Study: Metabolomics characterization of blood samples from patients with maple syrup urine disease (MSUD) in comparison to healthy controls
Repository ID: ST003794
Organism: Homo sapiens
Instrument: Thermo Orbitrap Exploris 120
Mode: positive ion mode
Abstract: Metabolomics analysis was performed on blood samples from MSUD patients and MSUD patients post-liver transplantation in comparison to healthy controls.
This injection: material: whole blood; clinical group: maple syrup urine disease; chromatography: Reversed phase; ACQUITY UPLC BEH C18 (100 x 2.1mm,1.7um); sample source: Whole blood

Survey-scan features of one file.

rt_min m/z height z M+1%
0.41 169.0458 3.0e5 - -
0.41 161.0121 2.2e5 - -
0.41 134.9582 1.8e5 - -
0.41 333.8781 1.7e5 - -
0.41 101.0086 1.5e5 - -
0.41 261.0124 1.3e5 - -
0.41 191.0764 1.2e5 - -
0.41 179.0219 1.1e5 - -
0.41 192.9842 1.1e5 - -
0.41 432.8941 1.0e5 - -
0.41 236.9211 9.3e4 - -
0.41 147.0251 8.3e5 - -
0.41 168.0506 6.1e5 1 14
0.41 143.0016 5.3e5 - -
0.41 261.0054 4.9e5 1 29
0.41 88.9527 4.5e5 - -
0.41 246.9786 3.3e5 - -
0.41 127.0241 3.2e5 - -
0.41 173.0295 3.1e5 - -
0.41 144.9921 3.0e5 - -
0.41 198.5405 2.6e5 - -
0.41 191.0400 2.5e5 - -
0.41 220.9435 2.5e5 - -
0.41 238.9541 2.5e5 - -
0.41 194.9812 2.2e5 - -
0.41 175.0450 2.2e5 - -
0.41 248.9006 2.1e5 - -
0.41 190.9887 2.0e5 - -
0.41 163.0277 1.9e5 - -
0.41 144.9809 1.8e5 - -
0.41 72.0808 1.7e5 - -
0.41 189.0070 1.7e5 - -
0.41 265.9033 1.7e5 - -
0.41 195.0213 1.7e5 - -
0.41 244.9465 1.7e5 - -
0.41 429.8479 1.6e5 - -
0.41 163.0451 1.5e5 - -
0.41 181.0017 1.5e5 - -
0.41 308.2180 1.2e5 - -
0.41 256.9817 1.1e5 - -
0.42 217.9513 1.4e6 1 18
0.42 145.0346 1.3e6 1 11
0.42 171.9917 1.3e6 - -
0.42 68.9821 1.3e6 1 10
0.42 147.0139 1.2e6 1 13
0.42 221.9818 1.0e6 1 22
0.42 198.9399 9.7e5 1 17
0.42 214.9175 8.6e5 - -
0.42 81.5206 8.4e5 - -
0.42 239.9666 7.2e5 1 17
0.42 147.0502 7.1e5 1 12
0.42 257.9771 7.0e5 - -
0.42 402.9359 6.4e5 - -
0.42 157.0150 6.2e5 - -
0.42 162.0074 6.1e5 - -
0.42 119.0191 6.1e5 - -
0.42 165.0244 5.9e5 - -
0.42 442.8782 5.8e5 1 25
0.42 287.9591 5.6e5 - -
0.42 401.9397 5.6e5 - -
0.42 106.9634 4.8e5 - -
0.42 177.0243 4.7e5 - -
0.42 142.0350 4.7e5 - -
0.42 100.0246 4.3e5 - -
0.42 152.0361 4.1e5 - -
0.42 115.9886 4.1e5 - -
0.42 173.0658 3.7e5 - -
0.42 179.0036 3.5e5 - -
0.42 152.9686 3.4e5 - -
0.42 328.8980 3.3e5 - -
0.42 170.0299 3.3e5 - -
0.42 129.9793 3.2e5 - -
0.42 91.0276 3.0e5 - -
0.42 159.0138 2.9e5 - -
0.42 162.9914 2.9e5 - -
0.42 260.0102 2.7e5 - -
0.42 512.8862 2.7e5 - -
0.42 234.1812 2.7e5 - -
0.42 170.0662 2.6e5 - -
0.42 99.0337 2.4e5 - -
0.42 163.0026 2.4e5 - -
0.42 174.9914 2.4e5 - -
0.42 333.9647 2.1e5 - -
0.42 426.9009 2.0e5 - -
0.42 261.0305 2.0e5 - -
0.42 528.8639 1.9e5 - -
0.42 193.0019 1.8e5 - -
0.42 184.0281 1.7e5 - -
0.42 147.9897 1.7e5 - -
0.42 383.9294 1.7e5 - -
0.42 513.8872 1.6e5 - -
0.42 404.9339 1.6e5 - -
0.42 188.0405 1.6e5 - -
0.42 189.0607 1.6e5 - -
0.42 225.9866 1.5e5 - -
0.42 540.8817 1.4e5 - -
0.42 227.9445 1.4e5 - -
0.42 293.8983 1.4e5 - -
0.42 468.9140 1.4e5 - -
0.42 273.9495 1.3e5 - -
0.42 444.9116 1.3e5 - -
0.42 102.1280 1.3e5 - -
0.42 164.0404 1.3e5 - -
0.42 88.5249 1.2e5 - -
0.42 137.0295 1.2e5 - -
0.42 334.9615 1.2e5 - -
0.42 253.9317 8.8e4 - -
0.42 348.9415 1.2e6 1 26
0.42 330.9309 1.0e6 1 28
0.42 99.5314 1.0e6 - -
0.42 400.9388 1.0e6 - -
0.42 250.9387 1.0e6 - -
0.42 288.9560 6.8e5 1 29
0.42 222.9787 6.1e5 - -
0.42 302.9360 5.0e5 1 31
0.42 398.9059 5.0e5 1 37
0.42 182.9621 4.9e5 1 23
0.42 116.0708 4.4e5 - -
0.42 332.9640 3.8e5 - -
0.42 175.0255 3.6e5 - -
0.42 130.0863 3.3e5 - -
0.42 190.0022 3.0e5 - -
0.42 81.0143 2.9e5 - -
0.42 403.9371 2.9e5 - -
0.42 112.0871 2.8e5 - -
0.42 160.9931 2.6e5 - -
0.42 79.5197 2.5e5 - -
0.42 149.5973 2.4e5 - -
0.42 458.8559 2.2e5 - -
0.42 284.9254 2.2e5 - -
0.42 382.9284 2.2e5 - -
0.42 161.0295 2.1e5 - -
0.42 268.9479 2.1e5 - -
0.42 312.9206 2.0e5 - -
0.42 124.0172 2.0e5 - -
0.42 274.9925 1.8e5 - -
0.42 460.8891 1.8e5 - -
0.42 187.0324 1.6e5 - -
0.42 384.9257 1.6e5 - -
0.42 258.9635 1.6e5 - -
0.42 262.9561 1.5e5 - -
0.42 231.0350 1.5e5 - -
0.42 471.2078 1.5e5 - -
0.42 224.9898 1.4e5 - -
0.42 160.0456 1.4e5 - -
0.42 132.0142 1.3e5 - -
0.42 496.9085 1.3e5 - -
0.42 118.0351 1.3e5 - -
0.42 247.0150 1.3e5 - -
0.42 314.9535 1.2e5 - -
0.42 572.8361 1.2e5 - -
0.42 259.9746 1.1e5 - -
0.42 484.8916 1.1e5 - -
0.42 91.0575 1.0e5 - -
0.43 346.9085 9.3e5 1 17
0.43 304.9690 9.0e5 1 31
0.43 416.9164 6.4e5 1 43
0.43 364.9190 4.0e5 - -
0.43 231.2179 2.3e5 - -
0.43 514.8839 1.9e5 - -
0.43 248.9764 1.9e5 - -
0.43 556.8590 1.7e5 - -
0.43 362.8860 1.6e5 - -
0.43 177.0070 9.0e4 - -
0.43 187.1917 3.5e5 - -
0.44 284.9341 6.7e5 1 20
0.44 282.9011 4.2e5 - -
0.44 300.9118 3.8e5 - -
0.44 266.9276 3.2e5 - -
0.44 284.9382 3.0e5 - -
0.44 318.9373 2.2e5 - -
0.44 420.8968 2.0e5 - -
0.44 436.8731 2.0e5 - -
0.44 215.0877 1.3e5 - -
0.44 502.8349 1.0e6 1 25
0.44 518.8094 9.3e5 - -
0.44 334.9108 7.3e5 1 27
0.44 418.8728 6.9e5 1 18
0.44 268.9605 6.9e5 1 28
0.44 434.8500 6.2e5 - -
0.44 366.8623 5.8e5 - -
0.44 350.8851 5.3e5 1 28
0.44 486.8603 5.1e5 - -
0.44 450.8241 4.7e5 - -
0.44 520.8065 4.7e5 - -
0.44 570.8224 4.4e5 - -
0.44 204.9570 4.2e5 - -
0.44 534.7869 3.9e5 - -
0.44 402.8985 3.6e5 - -
0.44 220.9345 3.5e5 - -
0.44 152.9471 3.3e5 - -
0.44 154.9801 2.8e5 - -
0.44 168.9210 2.4e5 - -
0.44 436.8468 1.9e5 - -
0.44 266.9237 1.9e5 - -
0.44 572.8197 1.7e5 - -
0.44 382.8404 1.6e5 - -
0.44 308.8881 1.5e5 - -
0.44 136.9697 1.5e5 - -
0.44 288.9183 1.4e6 1 11
